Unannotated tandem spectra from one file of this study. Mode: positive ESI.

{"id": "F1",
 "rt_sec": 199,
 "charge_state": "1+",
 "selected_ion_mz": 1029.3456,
 "mz_values": [969.214, 867.214, 849.157, 970.166, 705.153, 1011.440, 909.340, 868.224, 1010.661, 687.241],
 "intensity_values": [100, 46, 18, 15, 11, 9, 9, 5, 5, 4]}

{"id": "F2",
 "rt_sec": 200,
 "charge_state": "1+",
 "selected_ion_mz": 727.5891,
 "mz_values": [709.353, 710.380, 708.369, 384.136, 607.211, 683.370, 718.160, 596.470, 682.353, 684.381],
 "intensity_values": [100, 84, 66, 39, 27, 25, 22, 16, 15, 15]}

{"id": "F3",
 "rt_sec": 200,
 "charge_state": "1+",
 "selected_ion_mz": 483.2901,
 "mz_values": [363.303, 258.084, 362.316, 364.282, 256.059, 361.291, 259.144, 465.185, 257.151, 466.305],
 "intensity_values": [100, 40, 23, 18, 8, 6, 6, 5, 5, 3]}

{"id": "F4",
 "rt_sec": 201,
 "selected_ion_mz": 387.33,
 "mz_values": [369.288, 368.113, 256.927, 370.306, 270.240, 271.257, 342.054, 351.426, 352.329, 298.052],
 "intensity_values": [100, 53, 40, 34, 10, 9, 7, 6, 6, 5]}

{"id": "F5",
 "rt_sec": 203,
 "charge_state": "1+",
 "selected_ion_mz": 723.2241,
 "mz_values": [704.296, 705.334, 706.437, 679.343, 678.398, 713.102, 594.347, 714.178, 576.365, 692.229],
 "intensity_values": [100, 86, 26, 24, 22, 21, 21, 16, 16, 14]}

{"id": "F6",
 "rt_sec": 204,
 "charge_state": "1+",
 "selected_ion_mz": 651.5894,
 "mz_values": [633.332, 377.299, 351.372, 632.323, 395.351, 369.347, 634.291, 606.207, 641.979, 607.414],
 "intensity_values": [100, 76, 50, 44, 35, 25, 23, 14, 11, 10]}

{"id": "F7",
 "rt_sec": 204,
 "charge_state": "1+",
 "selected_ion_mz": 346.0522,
 "mz_values": [328.094, 327.406, 217.088, 336.224, 118.093, 228.146, 264.127, 329.107, 261.909, 255.224],
 "intensity_values": [100, 46, 40, 30, 26, 25, 17, 13, 12, 11]}

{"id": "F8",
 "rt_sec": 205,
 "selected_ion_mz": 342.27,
 "mz_values": [115.982, 324.367, 325.372, 323.206, 326.238, 333.373, 284.308],
 "intensity_values": [100, 38, 21, 4, 4, 3, 2]}

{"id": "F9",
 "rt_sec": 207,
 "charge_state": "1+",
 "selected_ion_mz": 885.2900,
 "mz_values": [866.436, 865.495, 867.518, 840.331, 841.415, 868.599, 839.296, 848.502, 849.370, 874.695],
 "intensity_values": [100, 76, 75, 37, 27, 25, 25, 21, 18, 16]}

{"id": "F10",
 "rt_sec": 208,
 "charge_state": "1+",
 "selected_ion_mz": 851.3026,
 "mz_values": [689.218, 791.284, 527.173, 671.205, 509.208, 792.244, 690.334, 672.295, 347.174, 833.331],
 "intensity_values": [100, 96, 75, 63, 61, 35, 34, 21, 20, 18]}

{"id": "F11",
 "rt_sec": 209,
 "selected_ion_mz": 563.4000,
 "mz_values": [544.235, 545.205, 553.621, 546.294, 415.314, 447.302, 472.359, 518.033, 504.309, 442.312],
 "intensity_values": [100, 92, 84, 47, 42, 34, 30, 26, 26, 25]}

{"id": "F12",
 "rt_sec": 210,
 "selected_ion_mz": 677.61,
 "mz_values": [377.335, 659.428, 395.312, 378.334, 359.413, 660.394, 658.354, 335.381, 396.309, 641.385],
 "intensity_values": [100, 50, 35, 17, 16, 15, 8, 5, 4, 3]}

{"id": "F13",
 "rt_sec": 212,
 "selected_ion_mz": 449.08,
 "mz_values": [402.963, 381.043, 223.063, 365.108, 430.241, 431.297, 439.027, 222.082, 221.103, 440.911],
 "intensity_values": [100, 67, 59, 16, 13, 11, 6, 6, 6, 4]}

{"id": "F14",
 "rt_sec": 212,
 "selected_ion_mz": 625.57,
 "mz_values": [351.350, 607.398, 369.359, 606.351, 333.366, 615.697, 352.411, 608.314, 496.324, 617.182],
 "intensity_values": [100, 59, 34, 32, 13, 12, 9, 8, 6, 5]}

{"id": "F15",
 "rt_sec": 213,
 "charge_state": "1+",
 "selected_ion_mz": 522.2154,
 "mz_values": [503.171, 504.205, 296.045, 512.245, 513.031, 505.212, 295.037, 477.271, 478.256, 432.026],
 "intensity_values": [100, 79, 70, 54, 34, 25, 25, 24, 23, 22]}

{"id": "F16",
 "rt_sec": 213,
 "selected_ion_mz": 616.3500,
 "mz_values": [557.243, 558.238, 598.320, 597.295, 498.364, 607.021, 606.126, 599.379, 422.011, 499.305],
 "intensity_values": [100, 45, 35, 28, 18, 16, 15, 12, 11, 10]}

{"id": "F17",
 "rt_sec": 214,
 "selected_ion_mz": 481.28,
 "mz_values": [361.278, 256.026, 463.375, 362.259, 462.268, 240.119, 471.476, 472.194, 406.044, 248.253],
 "intensity_values": [100, 31, 11, 11, 6, 6, 5, 3, 3, 3]}

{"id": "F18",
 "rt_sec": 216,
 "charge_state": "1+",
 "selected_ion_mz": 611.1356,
 "mz_values": [592.267, 593.384, 601.889, 601.059, 594.326, 355.039, 482.321, 574.478, 497.153, 489.762],
 "intensity_values": [100, 83, 36, 36, 31, 30, 27, 19, 18, 15]}

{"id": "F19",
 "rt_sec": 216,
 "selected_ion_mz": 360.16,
 "mz_values": [342.216, 341.163, 343.258, 325.244, 147.161, 350.951, 129.172, 350.098, 344.322, 213.138],
 "intensity_values": [100, 94, 56, 56, 41, 39, 34, 31, 21, 21]}

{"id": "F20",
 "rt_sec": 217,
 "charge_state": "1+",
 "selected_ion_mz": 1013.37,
 "mz_values": [953.296, 851.289, 689.274, 671.283, 833.288, 954.299, 509.218, 852.399, 893.246, 690.379],
 "intensity_values": [100, 94, 62, 49, 46, 45, 38, 37, 26, 25]}

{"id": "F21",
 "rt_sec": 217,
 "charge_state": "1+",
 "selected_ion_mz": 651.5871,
 "mz_values": [634.460, 378.418, 377.349, 352.325, 351.334, 396.375, 635.375, 370.372, 395.403, 369.352],
 "intensity_values": [100, 66, 49, 39, 30, 26, 24, 15, 13, 11]}

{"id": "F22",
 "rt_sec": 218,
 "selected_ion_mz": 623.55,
 "mz_values": [605.341, 349.314, 604.364, 367.427, 369.441, 606.307, 613.675, 298.892, 406.031, 614.743],
 "intensity_values": [100, 88, 43, 27, 22, 21, 16, 16, 15, 13]}

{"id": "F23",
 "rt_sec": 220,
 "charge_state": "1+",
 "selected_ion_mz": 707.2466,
 "mz_values": [688.349, 689.262, 687.459, 391.385, 697.230, 365.256, 696.578, 544.175, 646.257, 690.249],
 "intensity_values": [100, 98, 95, 77, 58, 40, 38, 33, 30, 29]}

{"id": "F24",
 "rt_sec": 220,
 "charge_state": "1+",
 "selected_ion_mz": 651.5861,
 "mz_values": [631.404, 349.302, 377.364, 367.292, 630.455, 632.390, 395.432, 639.507, 350.379, 307.345],
 "intensity_values": [100, 89, 56, 42, 25, 23, 22, 15, 11, 8]}

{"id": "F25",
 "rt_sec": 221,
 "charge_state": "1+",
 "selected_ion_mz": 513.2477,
 "mz_values": [395.266, 394.297, 393.298, 396.309, 497.289, 271.938, 368.249, 274.074, 496.361, 506.617],
 "intensity_values": [100, 100, 34, 14, 12, 9, 7, 7, 6, 6]}

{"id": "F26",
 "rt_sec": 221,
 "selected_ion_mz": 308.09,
 "mz_values": [179.166, 161.996, 233.069, 290.192, 272.047, 291.220, 143.961, 289.157],
 "intensity_values": [100, 25, 15, 9, 3, 3, 3, 2]}

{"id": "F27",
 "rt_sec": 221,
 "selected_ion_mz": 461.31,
 "mz_values": [236.218, 442.195, 234.118, 219.178, 443.232, 451.528, 235.100, 343.247, 329.170, 444.135],
 "intensity_values": [100, 97, 85, 59, 52, 38, 37, 26, 16, 15]}

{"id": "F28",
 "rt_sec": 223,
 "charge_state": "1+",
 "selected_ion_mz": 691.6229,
 "mz_values": [528.316, 391.383, 510.169, 673.465, 630.378, 672.335, 509.199, 527.281, 549.505, 409.346],
 "intensity_values": [100, 99, 92, 70, 58, 47, 36, 35, 30, 30]}

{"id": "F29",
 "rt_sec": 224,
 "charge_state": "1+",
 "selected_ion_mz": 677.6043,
 "mz_values": [378.389, 377.396, 660.437, 396.378, 661.444, 395.318, 379.351, 359.393, 360.419, 669.178],
 "intensity_values": [100, 88, 87, 38, 30, 28, 21, 13, 12, 9]}

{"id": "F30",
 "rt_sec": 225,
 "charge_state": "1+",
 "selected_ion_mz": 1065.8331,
 "mz_values": [1047.373, 1046.338, 1048.354, 1034.551, 1003.824, 1020.286, 1021.234, 1029.382, 936.587, 893.778],
 "intensity_values": [100, 41, 34, 21, 15, 14, 12, 11, 11, 10]}

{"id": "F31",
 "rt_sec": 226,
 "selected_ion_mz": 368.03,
 "mz_values": [239.106, 350.038, 351.001, 349.162, 317.070, 359.414, 316.204, 205.049, 293.019, 307.121],
 "intensity_values": [100, 53, 22, 13, 7, 6, 5, 5, 5, 5]}

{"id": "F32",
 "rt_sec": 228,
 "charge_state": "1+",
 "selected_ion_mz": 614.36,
 "mz_values": [497.299, 270.988, 596.428, 595.274, 597.369, 604.061, 567.100, 605.233, 406.084, 545.232],
 "intensity_values": [100, 97, 55, 53, 33, 27, 25, 20, 17, 13]}

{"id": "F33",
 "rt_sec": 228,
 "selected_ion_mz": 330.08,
 "mz_values": [312.156, 201.002, 313.110, 167.126, 255.039, 184.033, 285.167, 237.033, 320.159, 278.140],
 "intensity_values": [100, 95, 56, 11, 11, 10, 8, 8, 7, 6]}

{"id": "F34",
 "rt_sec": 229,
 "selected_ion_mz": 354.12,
 "mz_values": [337.107, 336.154, 272.174, 335.175, 183.150, 264.134, 263.225, 273.124, 345.228, 345.898],
 "intensity_values": [100, 85, 84, 55, 29, 28, 28, 25, 23, 19]}

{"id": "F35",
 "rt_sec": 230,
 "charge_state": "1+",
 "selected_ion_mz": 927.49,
 "mz_values": [909.379, 908.378, 910.373, 422.144, 907.370, 852.482, 883.339, 866.344, 867.335, 911.593],
 "intensity_values": [100, 67, 66, 37, 34, 33, 32, 32, 29, 26]}

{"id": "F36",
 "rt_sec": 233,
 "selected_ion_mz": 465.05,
 "mz_values": [241.108, 418.895, 447.345, 457.071, 240.145, 448.278, 381.220, 449.330, 248.257, 446.140],
 "intensity_values": [100, 78, 53, 47, 39, 36, 30, 26, 24, 21]}

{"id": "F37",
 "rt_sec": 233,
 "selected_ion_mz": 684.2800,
 "mz_values": [666.332, 665.421, 674.066, 667.270, 555.266, 675.075, 640.490, 639.264, 664.795, 563.072],
 "intensity_values": [100, 93, 78, 46, 45, 40, 40, 39, 30, 28]}

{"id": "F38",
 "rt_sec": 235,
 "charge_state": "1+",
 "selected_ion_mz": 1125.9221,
 "mz_values": [1107.489, 1108.499, 1106.445, 926.443, 1102.773, 1081.298, 927.551, 1010.768, 1027.594, 1095.162],
 "intensity_values": [100, 75, 61, 58, 52, 34, 30, 29, 26, 25]}

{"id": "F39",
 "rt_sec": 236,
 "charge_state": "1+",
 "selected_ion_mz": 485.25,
 "mz_values": [364.358, 259.123, 258.141, 365.360, 467.325, 466.274, 468.247, 476.686, 440.229, 369.396],
 "intensity_values": [100, 34, 31, 20, 20, 14, 10, 8, 7, 5]}

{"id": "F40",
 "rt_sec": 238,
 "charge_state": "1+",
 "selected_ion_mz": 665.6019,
 "mz_values": [646.333, 647.410, 391.446, 409.273, 524.143, 648.373, 620.271, 378.302, 542.070, 629.404],
 "intensity_values": [100, 100, 63, 32, 28, 27, 25, 25, 24, 22]}

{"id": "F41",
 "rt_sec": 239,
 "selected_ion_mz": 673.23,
 "mz_values": [510.264, 655.496, 654.438, 557.311, 656.434, 653.738, 628.310, 559.668, 612.447, 642.454],
 "intensity_values": [100, 79, 71, 46, 42, 38, 36, 31, 25, 25]}

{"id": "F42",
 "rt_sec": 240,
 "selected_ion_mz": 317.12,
 "mz_values": [299.239, 298.170, 307.381, 308.380, 196.091, 300.231, 147.163, 129.034, 271.046, 259.089],
 "intensity_values": [100, 68, 48, 36, 32, 25, 25, 23, 22, 21]}

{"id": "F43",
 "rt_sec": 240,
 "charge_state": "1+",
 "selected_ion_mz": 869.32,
 "mz_values": [808.289, 850.608, 852.560, 527.219, 851.484, 739.407, 849.581, 706.385, 787.758, 807.372],
 "intensity_values": [100, 62, 42, 35, 33, 29, 28, 27, 23, 23]}

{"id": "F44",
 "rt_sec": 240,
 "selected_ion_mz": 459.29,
 "mz_values": [234.134, 440.226, 219.193, 442.218, 441.240, 232.223, 415.177, 443.330, 329.244, 347.428],
 "intensity_values": [100, 47, 40, 31, 21, 19, 15, 15, 15, 13]}

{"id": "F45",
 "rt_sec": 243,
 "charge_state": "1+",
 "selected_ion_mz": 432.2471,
 "mz_values": [415.215, 414.204, 413.265, 385.053, 397.358, 387.217, 362.865, 395.294, 129.129, 229.217],
 "intensity_values": [100, 81, 62, 23, 15, 15, 13, 12, 10, 10]}

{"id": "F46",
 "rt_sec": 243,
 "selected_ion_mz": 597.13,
 "mz_values": [578.336, 579.254, 515.125, 434.336, 587.138, 580.254, 255.162, 425.408, 390.158, 353.196],
 "intensity_values": [100, 87, 68, 56, 45, 36, 34, 33, 28, 28]}

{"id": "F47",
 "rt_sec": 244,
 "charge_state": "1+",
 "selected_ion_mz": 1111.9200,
 "mz_values": [1092.404, 1093.343, 1094.342, 787.011, 950.132, 951.100, 652.718, 1066.271, 651.987, 1036.775],
 "intensity_values": [100, 59, 53, 34, 30, 23, 22, 20, 17, 17]}

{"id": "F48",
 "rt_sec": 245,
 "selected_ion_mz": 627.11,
 "mz_values": [351.326, 607.423, 369.290, 352.346, 608.444, 543.246, 333.350, 581.097, 370.348, 609.443],
 "intensity_values": [100, 59, 34, 30, 28, 17, 12, 11, 11, 10]}

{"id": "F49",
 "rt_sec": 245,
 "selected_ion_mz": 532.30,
 "mz_values": [514.277, 513.228, 522.549, 515.184, 523.618, 415.246, 303.200, 403.223, 385.187, 487.200],
 "intensity_values": [100, 93, 78, 52, 33, 28, 24, 24, 24, 23]}

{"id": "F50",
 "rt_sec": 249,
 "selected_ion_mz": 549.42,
 "mz_values": [530.313, 531.308, 532.262, 460.238, 539.041, 539.762, 503.034, 540.489, 429.283, 504.223],
 "intensity_values": [100, 91, 59, 54, 49, 38, 32, 31, 29, 25]}

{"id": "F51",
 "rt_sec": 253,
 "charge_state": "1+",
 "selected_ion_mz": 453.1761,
 "mz_values": [437.335, 446.079, 447.082, 436.334, 445.258, 261.909, 438.277, 407.969, 335.263, 439.212],
 "intensity_values": [100, 59, 55, 54, 54, 49, 33, 29, 27, 22]}

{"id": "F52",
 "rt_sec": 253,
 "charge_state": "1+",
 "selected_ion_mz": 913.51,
 "mz_values": [894.478, 895.411, 896.396, 893.524, 868.358, 792.004, 798.262, 750.531, 851.740, 852.713],
 "intensity_values": [100, 92, 48, 42, 37, 31, 28, 26, 26, 25]}

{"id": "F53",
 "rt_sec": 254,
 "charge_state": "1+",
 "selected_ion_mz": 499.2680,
 "mz_values": [380.319, 379.398, 381.290, 483.288, 274.146, 382.284, 482.223, 492.216, 275.145, 484.269],
 "intensity_values": [100, 47, 42, 10, 8, 7, 7, 6, 5, 5]}

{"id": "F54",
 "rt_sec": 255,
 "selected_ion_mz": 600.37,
 "mz_values": [581.483, 582.474, 590.321, 591.076, 583.436, 564.139, 556.187, 509.176, 555.180, 487.524],
 "intensity_values": [100, 45, 42, 39, 24, 19, 18, 18, 17, 17]}

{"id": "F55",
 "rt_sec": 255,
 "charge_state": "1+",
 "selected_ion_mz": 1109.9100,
 "mz_values": [1091.579, 949.252, 1090.701, 785.243, 1092.548, 623.242, 787.255, 998.953, 1065.432, 1079.837],
 "intensity_values": [100, 97, 75, 53, 42, 39, 37, 32, 28, 24]}

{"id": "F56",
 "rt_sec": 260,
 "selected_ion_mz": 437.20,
 "mz_values": [419.309, 303.140, 427.035, 428.054, 418.308, 429.005, 390.064, 346.017, 420.317, 320.178],
 "intensity_values": [100, 96, 92, 88, 79, 56, 47, 45, 38, 35]}

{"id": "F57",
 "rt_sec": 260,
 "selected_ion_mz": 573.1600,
 "mz_values": [554.390, 555.394, 563.169, 528.297, 444.326, 556.420, 512.193, 230.146, 563.778, 537.379],
 "intensity_values": [100, 56, 34, 27, 19, 18, 17, 16, 15, 15]}

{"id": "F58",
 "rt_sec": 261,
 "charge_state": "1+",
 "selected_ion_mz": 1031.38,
 "mz_values": [970.310, 971.297, 868.298, 1013.289, 869.250, 1012.174, 850.340, 972.327, 910.190, 706.239],
 "intensity_values": [100, 67, 47, 35, 31, 30, 24, 19, 16, 15]}

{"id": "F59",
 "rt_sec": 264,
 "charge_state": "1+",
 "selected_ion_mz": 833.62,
 "mz_values": [815.430, 671.285, 814.300, 509.186, 816.410, 672.345, 789.309, 790.416, 787.256, 510.254],
 "intensity_values": [100, 98, 79, 63, 49, 32, 31, 27, 23, 23]}

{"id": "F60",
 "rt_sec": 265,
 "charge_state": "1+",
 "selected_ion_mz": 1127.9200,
 "mz_values": [1109.379, 652.558, 651.741, 1108.431, 1110.477, 1092.656, 1083.890, 954.906, 1090.629, 1082.226],
 "intensity_values": [100, 81, 81, 72, 72, 28, 25, 22, 20, 19]}

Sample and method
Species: Pseudomonas
Instrument: LTQ FT
Preparation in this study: Bacterial colonies on agar sampled directly by nanospray desorption electrospray ionisation (nanoDESI) MS/MS on an LTQ FT instrument.
Sample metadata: method: nanoDESI LTQ FT; material: bacterial colony
Title: MS/MS networking guided analysis of molecule and gene cluster families - Figure 1
Accession: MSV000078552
